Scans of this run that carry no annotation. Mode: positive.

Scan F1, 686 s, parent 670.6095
670.329 10
670.609 999

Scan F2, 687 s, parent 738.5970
184.073 36
670.468 40
670.608 999
671.613 437
672.619 122
673.616 21

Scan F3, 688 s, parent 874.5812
146.981 48
158.965 944
164.999 25
226.953 999
227.950 21
603.476 22
603.560 22
625.512 19
626.518 22
627.491 22
670.608 340
671.432 20
671.497 35
671.610 118
672.608 26
749.501 51
751.550 22
802.946 16
806.572 36
808.574 61
809.569 23
810.614 60

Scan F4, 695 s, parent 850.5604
146.983 676
147.983 53
158.966 925
159.968 54
164.994 83
226.917 92
226.953 999
467.240 87
577.473 66
577.527 173
578.465 46
578.496 47
597.486 75
599.505 332
600.501 145
601.512 102
644.510 46
644.602 458
645.588 192
646.589 71
723.359 53
723.497 438
724.495 305
725.492 100
780.492 73
780.539 47
780.571 55
781.538 50
782.405 111
782.493 177
782.562 742
783.380 49
783.570 309
784.479 43
784.573 140
785.588 57

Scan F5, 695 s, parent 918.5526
146.981 82
158.916 31
158.966 383
164.995 22
226.902 61
226.952 999
227.963 40
265.251 21
294.857 23
294.936 61
526.313 24
577.487 22
577.525 69
578.515 48
599.463 60
599.498 87
600.509 31
601.530 33
644.513 33
644.595 140
645.605 83
646.578 26
670.614 35
722.456 22
722.498 22
723.487 152
724.485 90
780.511 23
782.404 28
782.568 277
783.482 25
783.573 137
784.549 25
784.608 46
785.579 36
808.582 22

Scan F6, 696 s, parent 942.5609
146.983 61
158.965 355
159.013 35
159.975 35
209.104 24
226.952 999
227.952 29
254.249 25
262.148 24
294.938 194
295.935 25
311.285 26
319.220 30
625.532 27
627.538 30
670.465 38
670.538 49
670.605 242
671.549 31
671.625 71
672.628 30
744.468 25
749.419 29
749.480 32
808.539 58
808.600 41
809.609 42
810.597 43

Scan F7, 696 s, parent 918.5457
146.985 253
158.967 374
159.971 25
216.971 25
226.952 999
227.961 82
228.955 34
265.242 33
269.984 23
294.942 195
300.131 23
441.235 25
577.473 42
577.517 89
578.505 33
599.504 153
600.500 68
644.556 163
644.606 105
645.587 71
646.611 30
658.618 23
671.625 25
723.417 35
723.499 166
724.496 76
725.471 26
780.528 26
780.559 30
782.299 23
782.562 366
783.173 26
783.511 66
783.569 159
784.568 31
850.571 24

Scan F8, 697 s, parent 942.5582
146.986 48
158.966 280
184.977 28
226.865 60
226.951 999
228.044 22
228.959 27
294.898 28
294.941 233
296.010 22
299.126 25
625.526 23
644.560 32
670.421 24
670.538 23
670.596 125
671.618 70
751.541 38
808.543 30
808.599 63
809.591 41
810.598 39

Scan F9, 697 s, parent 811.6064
124.997 22
146.985 519
147.986 42
184.076 999
185.077 72
226.950 25
603.512 44
603.556 26
604.534 33
605.555 67
606.562 30
625.506 91
626.535 35
627.526 96
628.492 49
628.552 43
644.598 22
670.602 21
671.611 174
672.511 28
672.616 125
673.617 31
674.622 38
676.564 62
676.621 51
677.628 20
749.481 26
750.502 48
751.529 96
752.465 27
752.525 49
808.564 39
808.611 43
809.525 22
809.572 32
811.602 72

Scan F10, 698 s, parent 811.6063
146.937 44
146.984 565
164.986 27
184.076 999
185.058 32
185.077 110
603.543 54
605.514 46
605.557 67
606.548 38
625.467 30
625.511 56
626.507 34
626.537 33
627.474 55
627.533 155
628.470 39
628.533 61
670.616 38
671.611 200
672.615 139
674.624 33
675.550 24
676.636 90
677.602 41
749.396 32
749.498 33
750.474 25
751.513 67
752.484 40
752.539 25
808.590 31
809.493 29
809.562 30
809.735 27
811.595 56

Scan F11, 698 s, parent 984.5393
135.004 22
146.980 39
158.967 290
222.975 20
226.952 999
227.955 33
270.998 23
294.935 102
332.215 20
362.926 31
365.144 24
365.258 22
577.519 51
599.507 89
600.507 31
644.597 85
645.538 20
645.587 43
721.461 40
723.421 21
723.499 42
724.498 33
773.524 21
780.560 29
781.499 20
781.557 20
782.481 54
782.568 183
783.564 90
784.542 29

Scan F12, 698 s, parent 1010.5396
104.922 26
158.931 32
158.966 206
160.043 29
226.890 29
226.953 999
227.951 32
294.928 77
362.924 48
365.135 57
392.204 33
670.607 102
671.615 44
806.463 28
808.581 29

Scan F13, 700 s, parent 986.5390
111.890 25
146.972 32
146.986 43
158.963 243
175.005 34
226.951 999
227.957 64
294.929 39
337.094 24
362.910 30
577.504 43
599.503 70
600.469 24
600.516 41
644.514 24
644.582 65
645.549 24
645.591 46
723.432 67
723.496 141
723.547 38
755.446 26
780.501 24
780.564 42
781.558 25
782.398 35
782.570 369
783.475 31
783.568 231
784.505 38
785.580 37
851.563 28
851.688 29

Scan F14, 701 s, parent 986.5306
135.008 44
146.983 161
158.965 330
163.049 24
164.978 25
226.909 118
226.949 999
227.931 26
227.963 50
270.965 52
294.939 135
341.133 29
362.918 69
363.922 26
578.526 30
599.500 77
600.496 49
605.569 25
644.590 140
645.591 48
646.603 34
650.517 28
723.478 96
724.507 56
773.443 25
780.548 55
782.440 28
782.569 482
783.461 30
783.568 187
784.417 25
784.585 102
850.532 37
851.547 31

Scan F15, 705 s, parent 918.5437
146.986 507
158.966 464
226.950 999
227.955 67
294.918 73
297.005 35
467.256 32
527.330 28
577.515 60
578.463 32
578.529 46
597.457 35
599.406 38
599.499 230
600.485 100
601.497 38
644.576 65
644.602 75
645.598 79
646.588 37
721.464 36
723.368 70
723.439 78
723.500 286
724.397 31
724.495 67
725.507 31
780.525 50
780.572 48
781.569 34
782.340 41
782.438 60
782.565 455
783.499 98
783.565 269
784.574 73

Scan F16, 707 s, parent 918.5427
146.953 67
146.984 475
147.981 26
151.144 25
158.964 201
188.007 27
226.953 999
227.957 43
294.931 98
467.232 25
500.309 35
575.476 27
577.439 47
577.506 115
578.516 77
597.481 58
599.497 188
600.486 105
644.591 109
645.535 25
645.604 85
721.485 30
723.496 327
724.315 27
724.507 99
725.475 51
781.352 27
781.516 26
782.159 25
782.276 26
782.329 33
782.484 142
782.569 629
783.418 25
783.559 296
784.587 42

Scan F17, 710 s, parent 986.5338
146.981 226
158.946 54
158.967 240
199.147 37
226.954 707
265.203 41
270.970 65
294.937 76
362.925 67
444.933 46
467.256 43
577.498 52
577.541 67
597.473 41
599.495 220
600.500 66
645.596 44
647.255 43
723.294 44
723.372 67
723.497 348
724.502 122
780.469 45
780.555 109
781.568 36
782.564 999
783.573 397
784.573 172
832.552 36
850.514 41
850.567 39
851.457 40
851.538 46

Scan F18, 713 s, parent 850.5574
135.004 36
146.956 133
146.984 999
148.997 41
158.965 97
164.994 50
184.078 36
226.955 88
239.237 34
510.263 56
577.466 91
577.519 257
578.446 34
578.482 66
578.529 74
579.526 40
597.489 72
599.499 433
600.498 203
601.510 42
644.602 90
716.669 35
721.475 56
723.278 44
723.318 59
723.492 557
724.496 269
725.493 85
780.474 48
780.549 40
781.571 41
782.421 97
782.567 992
783.573 438
784.572 141
785.584 49

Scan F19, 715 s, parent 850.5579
146.955 62
146.983 999
158.968 54
164.996 38
226.948 134
239.235 46
242.026 40
286.965 33
467.253 90
575.523 44
576.511 41
577.521 240
578.533 100
579.526 37
597.485 75
599.421 67
599.488 365
600.504 196
601.487 58
644.591 37
714.628 37
723.366 47
723.492 683
724.412 77
724.506 241
725.499 84
780.572 68
781.494 53
781.559 78
782.344 34
782.383 68
782.561 910
783.409 40
783.560 447
784.564 130
785.542 32

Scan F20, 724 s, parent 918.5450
146.984 699
147.986 37
158.943 33
158.964 43
164.931 34
184.082 31
216.905 32
226.893 35
226.954 252
227.956 37
294.930 51
577.506 116
578.492 56
578.529 117
597.486 59
599.333 36
599.429 90
599.498 431
600.426 38
600.508 131
601.487 71
723.334 34
723.492 570
724.432 48
724.498 165
725.489 44
725.534 34
780.489 59
780.547 67
781.465 35
782.330 40
782.565 999
783.574 381
784.535 50
784.583 217
785.590 36

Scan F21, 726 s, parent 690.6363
184.069 73
200.947 114
216.927 263
226.935 64
266.285 61
281.873 52
321.142 73
322.256 67
686.417 58
687.305 51
688.197 51
688.618 383
690.633 999

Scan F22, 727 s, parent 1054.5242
146.980 164
158.972 75
216.927 78
226.947 260
354.892 45
362.933 77
421.232 181
577.536 44
578.528 43
599.385 41
599.481 68
599.516 106
600.463 49
626.053 41
658.609 52
723.497 237
724.498 159
725.503 51
757.534 40
780.421 56
780.527 75
780.559 81
782.398 88
782.571 999
783.288 45
783.464 66
783.543 349
783.579 387
784.511 63
784.573 146
832.577 56
833.539 45
850.513 73
850.551 84
851.518 45
918.465 52

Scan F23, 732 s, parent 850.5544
146.983 842
147.988 18
164.994 36
184.072 29
200.951 17
222.014 58
226.952 81
265.251 17
362.928 20
467.241 34
526.258 22
526.326 18
575.507 20
577.514 200
578.509 82
597.472 41
599.497 414
600.393 18
600.498 160
601.502 46
721.483 31
722.488 26
723.322 22
723.491 428
724.497 231
725.506 57
780.465 20
780.544 54
781.556 35
782.337 24
782.392 44
782.567 999
783.568 410
784.393 17
784.475 31
784.573 131

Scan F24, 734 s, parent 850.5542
146.983 826
147.987 19
158.969 60
164.995 36
226.953 159
239.235 23
310.932 23
336.930 33
362.919 18
378.893 21
378.919 22
441.231 25
467.261 29
526.315 20
575.505 19
577.514 225
578.524 90
597.489 19
598.483 22
599.499 397
600.417 18
600.502 169
601.508 57
721.476 38
723.343 31
723.490 511
724.495 233
725.492 65
780.549 58
781.560 39
782.319 19
782.565 999
783.450 40
783.568 467
784.568 101
785.578 20

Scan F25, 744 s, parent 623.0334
125.997 57
206.973 38
248.977 43
267.932 55
268.993 47
280.895 34
291.940 48
309.953 33
311.941 57
331.956 142
333.952 34
349.963 48
351.966 95
352.939 38
353.961 46
354.937 34
373.971 72
393.965 225
411.983 46
413.911 65
413.973 189
414.966 36
415.971 229
416.964 36
455.987 273
456.976 34
457.974 53
475.996 235
477.007 49
477.988 392
478.989 51
540.007 983
541.006 105
558.013 302
559.005 41
623.033 999

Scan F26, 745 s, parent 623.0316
125.997 51
287.941 47
288.937 64
289.938 78
290.923 58
291.936 45
309.957 63
311.936 58
331.951 158
333.947 78
349.961 72
351.959 103
352.946 51
353.960 71
354.943 57
373.965 48
391.977 80
393.967 341
395.970 57
411.980 44
413.975 174
414.969 67
415.967 133
455.987 311
457.000 50
475.996 287
477.002 44
477.989 475
478.983 72
496.005 54
519.990 46
540.006 999
541.006 93
558.016 492
559.017 69
623.034 828

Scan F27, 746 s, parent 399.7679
95.090 66
104.114 51
116.976 45
117.952 76
125.002 62
133.976 89
143.011 72
150.959 50
151.975 46
162.999 49
163.020 237
181.026 132
184.074 130
216.984 114
262.257 60
262.882 58
311.296 100
313.199 79
314.202 59
321.205 134
322.208 82
331.168 59
331.214 364
332.228 52
337.205 115
338.214 47
339.129 60
339.219 999
340.170 60
340.220 196
349.215 50
357.196 92
357.226 427
358.182 48
358.215 97
362.209 54

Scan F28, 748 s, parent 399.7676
115.966 112
116.971 60
125.002 114
131.971 75
133.973 195
149.990 55
151.982 97
162.983 70
163.018 198
181.025 58
184.073 163
199.078 116
216.979 82
228.939 62
256.000 75
258.040 106
262.907 61
311.295 62
313.168 62
319.187 120
321.191 125
321.221 74
329.196 67
331.217 252
332.211 94
333.216 67
337.206 144
338.204 57
339.121 82
339.219 999
340.219 230
357.160 60
357.228 504
358.227 136
393.969 85

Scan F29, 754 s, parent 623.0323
125.991 31
204.971 35
269.936 36
274.933 44
287.947 42
289.946 74
290.928 31
309.955 31
329.960 44
331.955 141
333.951 38
351.957 78
352.945 33
353.958 44
373.960 61
393.968 235
395.966 37
411.978 34
413.977 130
414.970 32
415.970 132
455.988 241
457.982 99
475.993 217
477.989 398
478.986 45
540.009 999
541.009 123
557.930 41
558.018 328
559.020 55
623.032 936

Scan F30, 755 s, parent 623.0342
125.992 52
204.972 45
247.933 38
248.978 37
269.943 35
287.944 54
289.943 88
290.921 34
291.934 44
311.946 73
329.961 55
331.953 147
333.944 37
336.948 33
349.963 67
351.956 83
353.953 48
373.962 51
391.977 32
393.969 252
395.968 45
411.975 33
413.976 143
415.969 153
416.957 38
455.989 195
457.986 67
475.994 249
477.988 386
478.978 60
540.005 999
541.006 151
558.016 389
559.019 40
623.032 793

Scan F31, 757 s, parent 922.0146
127.051 34
301.033 54
301.142 723
302.145 174
303.132 42
577.464 32
644.031 79
695.543 32
899.585 37
922.024 999

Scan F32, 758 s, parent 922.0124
181.027 36
299.107 27
301.140 579
302.144 250
587.402 28
602.779 29
622.046 28
643.990 57
790.003 35
922.015 999

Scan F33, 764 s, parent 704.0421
110.066 56
168.954 67
184.075 293
186.081 54
452.004 72
528.712 55
544.143 54
644.015 999
644.960 90
645.011 202
646.021 55

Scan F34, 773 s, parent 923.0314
135.012 68
136.008 64
301.141 999
302.148 265
319.151 69
329.178 65
565.958 83
644.029 81
699.956 69
789.921 82
789.991 101

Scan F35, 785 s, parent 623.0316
125.994 38
287.944 48
289.943 71
290.928 50
291.943 35
329.959 33
331.953 109
333.950 41
349.965 37
351.958 89
352.946 47
353.952 48
373.961 39
391.976 36
393.971 215
395.964 49
413.976 149
415.972 135
455.988 182
457.983 49
475.993 229
477.990 434
478.990 49
540.006 999
541.008 124
558.019 325
559.018 39
623.032 821

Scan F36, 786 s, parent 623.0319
125.995 34
269.937 47
289.944 80
290.926 39
309.946 43
329.955 43
331.951 135
333.951 42
351.957 104
352.943 44
353.953 59
373.962 37
393.970 248
395.965 51
413.976 155
415.971 152
455.986 200
457.982 90
475.993 243
477.988 415
478.984 53
540.005 999
541.009 138
558.017 327
559.014 39
623.032 902

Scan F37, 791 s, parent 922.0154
173.992 19
301.141 161
302.100 26
303.140 21
548.988 16
677.989 19
789.939 22
790.937 24
922.019 999

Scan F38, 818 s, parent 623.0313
269.939 47
274.933 36
287.947 38
289.943 66
290.929 50
291.937 46
329.958 43
331.955 121
333.947 44
351.960 73
352.951 35
353.953 44
373.961 42
393.970 221
395.964 37
413.976 141
415.972 125
416.961 34
455.986 177
457.985 67
475.994 233
477.989 394
478.983 42
540.005 999
541.011 138
558.016 360
559.018 45
623.032 936

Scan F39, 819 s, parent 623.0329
125.993 41
269.937 54
274.933 37
287.947 36
289.942 72
290.930 43
291.940 55
311.949 46
329.959 46
331.952 99
333.950 38
351.958 89
352.948 35
353.956 57
371.970 35
373.958 37
393.970 237
395.961 40
413.977 161
415.972 139
455.986 207
457.981 84
475.994 236
477.990 400
478.991 43
540.007 999
541.009 126
558.019 352
559.018 45
623.032 936

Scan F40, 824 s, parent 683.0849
167.057 16
332.908 13
349.966 17
353.954 20
398.962 14
413.977 27
455.982 22
477.954 26
477.992 47
539.999 108
558.027 14
621.873 26
622.030 999
622.613 15
623.041 106
624.046 39

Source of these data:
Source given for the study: animalia
Mass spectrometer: maXis
Preparation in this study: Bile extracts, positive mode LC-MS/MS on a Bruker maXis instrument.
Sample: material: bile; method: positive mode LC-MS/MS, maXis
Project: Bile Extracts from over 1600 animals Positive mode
